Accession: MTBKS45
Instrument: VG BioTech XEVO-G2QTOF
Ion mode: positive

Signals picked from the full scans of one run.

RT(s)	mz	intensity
652	368.426	4.4e2
652	261.221	5.2e2
652	550.431	4.8e2
652	171.152	5.0e2
652	101.069	2.9e2
653	184.989	4.4e2
653	655.282	4.2e2
653	182.963	3.6e2
653	170.092	4.2e2
653	693.625	4.6e2
653	139.991	3.0e2
654	144.983	4.9e2
654	458.347	3.9e2
654	110.521	3.4e2
654	184.986	5.2e2
654	391.280	3.8e2
654	338.339	6.8e2
654	113.018	3.6e2
654	571.598	3.5e2
654	273.096	3.1e2
654	404.229	3.2e2
655	526.429	3.8e2
655	361.222	3.4e2
655	146.981	2.8e2
655	640.293	5.8e2
655	338.349	3.8e2
655	196.063	4.5e2
655	182.983	3.0e2
655	856.546	2.8e2
655	354.286	6.2e2
655	377.330	4.1e2
655	570.589	3.6e2
655	438.380	3.6e2
655	133.079	2.8e2
655	643.238	2.9e2
655	371.314	2.8e2
655	502.380	2.7e2
655	391.285	5.5e2
655	279.160	5.2e2
655	354.281	5.0e2
656	249.202	3.6e2
656	526.419	2.9e2
656	655.275	6.6e2
656	614.486	4.2e2
656	282.273	4.0e2
656	606.240	6.0e2
656	282.280	5.5e2
656	609.256	3.6e2
656	513.364	3.0e2
656	195.122	2.8e2
656	223.989	3.7e2
656	196.064	6.8e2
656	732.536	2.8e2
657	251.185	4.1e2
657	421.354	3.2e2
657	656.290	2.8e2
657	732.551	3.5e2
657	391.281	5.6e2
657	136.021	5.1e2
657	219.175	5.0e2
657	249.210	4.2e2
657	184.987	4.0e2
657	658.517	5.5e2
657	639.285	5.6e2
657	377.324	5.9e2
657	205.086	4.8e2
657	621.274	3.6e2
657	658.502	5.2e2
657	656.272	2.8e2
658	279.162	5.1e2
658	738.422	2.7e2
658	110.022	4.2e2
658	655.294	3.8e2
658	181.125	3.8e2
658	238.199	3.0e2
658	228.198	3.0e2
658	315.193	2.9e2
658	688.524	5.7e2
658	703.541	3.8e2
658	228.236	6.4e2
658	601.476	3.7e2
658	228.231	6.4e2
658	271.190	3.3e2
658	336.326	5.3e2
658	146.977	3.4e2
658	598.627	3.2e2
658	251.188	3.8e2
658	182.983	3.0e2
659	207.159	4.0e2
659	546.398	3.2e2
659	650.376	6.2e2
659	199.175	3.7e2
659	621.266	3.3e2
659	615.488	4.2e2
659	561.395	2.8e2
659	421.345	2.7e2
659	606.346	3.7e2
659	212.169	3.9e2
659	151.097	3.2e2
659	539.419	2.8e2
